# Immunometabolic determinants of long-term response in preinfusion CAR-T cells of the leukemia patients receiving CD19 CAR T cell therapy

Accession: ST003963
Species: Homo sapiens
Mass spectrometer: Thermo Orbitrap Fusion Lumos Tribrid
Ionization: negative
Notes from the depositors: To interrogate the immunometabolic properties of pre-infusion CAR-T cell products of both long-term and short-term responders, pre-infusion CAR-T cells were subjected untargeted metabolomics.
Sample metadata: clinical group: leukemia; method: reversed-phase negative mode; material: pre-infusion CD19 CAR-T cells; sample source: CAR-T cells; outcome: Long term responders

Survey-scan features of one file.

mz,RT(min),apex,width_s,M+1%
309.8566,0.69,2.2e5,25,-
420.8413,0.69,2.2e5,14,10
469.7812,0.69,2.1e5,26,-
378.7785,0.69,1.9e5,15,14
118.9269,0.69,1.6e5,13,-
500.7847,0.69,1.6e5,24,18
216.8536,0.69,1.3e5,15,-
350.8585,0.69,1.2e5,23,-
278.8532,0.69,8.9e4,15,-
311.8520,0.69,8.7e4,25,-
356.8306,0.69,8.6e4,16,-
201.6854,0.69,7.7e4,3,-
127.8704,0.69,7.6e4,23,-
259.8559,0.69,7.1e4,14,-
446.7660,0.69,7.1e4,14,-
257.9137,0.69,5.9e4,33,-
324.8588,0.69,5.7e4,18,-
329.8386,0.69,5.6e4,14,-
173.8715,0.69,5.5e4,15,-
122.8943,0.69,5.3e4,24,-
233.1547,0.69,5.1e4,48,-
174.8640,0.69,4.7e4,15,-
202.0994,0.70,1.0e5,3,-
237.9305,0.70,6.8e4,31,-
159.8940,0.70,5.9e4,33,-
174.9265,0.73,5.1e4,18,-
147.9470,0.74,5.8e4,18,-
202.0578,0.75,2.8e5,2,-
202.1026,0.75,9.6e4,3,-
202.0439,0.75,7.4e4,5,-
305.9102,0.75,6.3e4,6,-
320.8865,0.76,7.4e4,6,-
482.8115,0.76,5.8e4,6,-
389.8866,0.78,2.7e5,5,30
230.9089,0.78,2.3e5,6,-
148.9499,0.78,1.2e5,6,12
146.9613,0.78,1.1e5,6,-
246.8865,0.78,9.2e4,5,-
102.9888,0.78,8.0e4,6,-
184.9035,0.78,7.0e4,6,-
347.8366,0.78,6.5e4,6,-
262.9301,0.78,6.4e4,4,-
298.8840,0.78,6.3e4,4,-
375.8313,0.78,5.9e4,6,20
291.8836,0.78,5.2e4,6,-
265.8773,0.78,5.2e4,5,-
246.9597,0.78,5.0e4,5,24
273.9108,0.78,5.0e4,6,-
132.9235,0.79,2.3e5,8,-
466.8340,0.79,2.2e5,6,22
386.9395,0.79,2.1e5,5,41
402.9168,0.79,2.0e5,4,26
134.8947,0.79,1.8e5,13,-
306.9088,0.79,1.6e5,6,19
201.6863,0.79,1.5e5,3,-
405.8641,0.79,1.3e5,5,22
289.9491,0.79,1.3e5,5,-
421.8374,0.79,1.1e5,6,21
418.8908,0.79,1.0e5,5,25
119.9076,0.79,9.2e4,18,-
503.8670,0.79,8.4e4,5,45
163.8976,0.79,7.8e4,18,-
175.9688,0.79,7.1e4,6,-
434.8667,0.79,6.7e4,5,-
519.8445,0.79,6.4e4,5,37
136.8918,0.79,5.7e4,13,-
535.8190,0.79,5.2e4,5,34
500.9199,0.79,5.1e4,3,48
116.9332,0.79,4.7e4,21,-
516.8972,0.79,4.5e4,3,44
264.9273,0.79,4.4e4,4,-
156.9631,0.81,7.4e4,6,-
290.9489,0.81,6.5e4,6,-
231.9094,0.81,5.8e4,5,-
206.9720,0.82,2.8e5,5,-
178.9780,0.82,2.6e5,5,-
100.9337,0.82,2.6e5,8,-
343.8940,0.82,1.9e5,2,-
114.9342,0.82,1.8e5,3,-
457.8744,0.82,1.1e5,4,-
340.9467,0.82,9.7e4,2,-
356.9243,0.82,9.4e4,2,-
303.9130,0.82,8.2e4,9,-
470.9046,0.82,6.5e4,5,-
116.9215,0.82,5.2e4,17,-
372.8972,0.82,4.6e4,2,-
130.9366,0.82,4.5e4,18,-
242.9437,0.83,1.9e5,4,-
411.8818,0.83,1.8e5,2,-
408.9344,0.83,1.8e5,2,-
161.0458,0.83,1.2e5,50,-
488.8291,0.83,8.8e4,2,-
440.8875,0.83,8.2e4,2,-
479.8690,0.83,7.7e4,2,-
329.8390,0.83,7.6e4,2,-
116.0354,0.83,7.0e4,49,-
207.0505,0.83,5.7e4,43,-
200.9671,0.84,1.5e5,4,-
326.9037,0.84,1.5e5,5,-
310.9316,0.84,1.3e5,3,-
258.9161,0.84,7.7e4,4,-
328.9045,0.84,7.1e4,2,-
193.0361,0.84,4.7e4,4,-
378.9188,0.85,2.1e5,3,-
184.9165,0.85,1.7e5,5,-
464.8789,0.85,7.1e4,3,-
702.8790,0.85,3.1e5,3,-
514.8938,0.85,2.2e5,3,-
446.9057,0.85,2.0e5,3,-
582.8811,0.85,2.0e5,3,-
650.8689,0.85,1.9e5,3,-
274.8858,0.85,1.1e5,4,-
507.8766,0.86,3.1e5,5,-
770.8669,0.86,2.9e5,3,-
478.8484,0.86,2.8e5,4,-
342.8733,0.86,2.7e5,4,-
849.8524,0.86,2.6e5,2,-
614.8238,0.86,2.6e5,3,-
410.8610,0.86,2.5e5,4,-
643.8519,0.86,2.5e5,4,-
365.8883,0.86,2.4e5,5,-
779.8251,0.86,2.2e5,3,-
888.3263,0.86,2.2e5,3,-
501.8640,0.86,2.2e5,5,-
917.8394,0.86,2.2e5,2,-
781.8644,0.86,2.1e5,3,-
747.8710,0.86,2.1e5,3,-
815.8592,0.86,2.0e5,3,-
750.7992,0.86,2.0e5,2,-
854.3313,0.86,2.0e5,4,69
462.8793,0.86,1.9e5,5,-
711.8382,0.86,1.8e5,4,-
886.7742,0.86,1.8e5,4,-
575.8640,0.86,1.8e5,4,-
433.8762,0.86,1.7e5,5,-
682.8111,0.86,1.7e5,3,-
396.8921,0.86,1.7e5,5,-
718.8568,0.86,1.7e5,3,-
734.8295,0.86,1.7e5,3,-
954.7615,0.86,1.7e5,3,-
883.8456,0.86,1.6e5,3,-
838.8542,0.86,1.6e5,2,-
865.8269,0.86,1.6e5,3,-
990.3067,0.86,1.6e5,2,-
818.7874,0.86,1.6e5,3,-
956.3134,0.86,1.6e5,3,-
530.8666,0.86,1.6e5,4,-
786.3436,0.86,1.5e5,2,135
823.8462,0.86,1.5e5,2,-
789.8520,0.86,1.4e5,2,-
985.8262,0.86,1.3e5,3,-
858.8386,0.86,1.3e5,3,-
922.8199,0.86,1.3e5,2,-
820.3386,0.86,1.3e5,3,-
637.8389,0.86,1.3e5,3,-
598.8544,0.86,1.2e5,5,-
839.8178,0.86,1.2e5,3,-
1061.8031,0.86,1.1e5,2,-
906.8425,0.86,1.1e5,3,-
679.8835,0.86,9.4e4,2,-
705.8265,0.86,8.8e4,2,-
974.8295,0.86,8.6e4,2,-
763.8457,0.86,7.7e4,2,-
532.8671,0.86,7.6e4,3,-
737.8370,0.87,1.4e5,3,-
112.9880,0.87,1.3e5,3,-
380.9045,0.87,1.2e5,3,-
122.0251,0.87,9.9e4,15,-
378.8893,0.87,6.9e4,4,-
546.8363,0.88,2.3e5,4,-
316.9699,0.88,1.4e5,2,-
703.8432,0.88,1.3e5,3,-
685.8662,0.88,7.4e4,3,-
358.9228,0.88,7.1e4,3,-
450.9081,0.89,1.5e5,4,-
997.1594,0.90,3.1e5,2,-
1359.4281,0.90,2.9e5,2,-
1209.7753,0.90,2.5e5,3,-
974.4966,0.90,2.4e5,2,-
722.8582,0.90,1.3e5,3,-
688.8348,0.91,2.9e5,3,-
756.8222,0.91,2.5e5,3,-
855.8348,0.91,2.3e5,2,-
342.8746,0.94,2.4e5,3,-
296.8700,0.94,2.0e5,5,-
436.7653,0.95,2.9e5,2,-
668.6011,0.96,2.3e5,2,-
648.6135,0.96,1.9e5,2,-
356.7780,0.96,1.7e5,2,-
550.6872,0.96,1.3e5,2,-
590.6570,0.97,2.9e5,2,-
446.7197,0.97,2.8e5,2,-
474.7401,0.97,2.7e5,3,-
610.6421,0.97,2.1e5,3,-
404.7345,0.97,1.9e5,2,-
181.9667,0.98,2.4e5,2,-
140.0122,0.98,2.0e5,4,-
474.7879,0.99,3.2e5,5,-
138.9152,0.99,3.0e5,5,-
278.8591,0.99,2.8e5,6,-
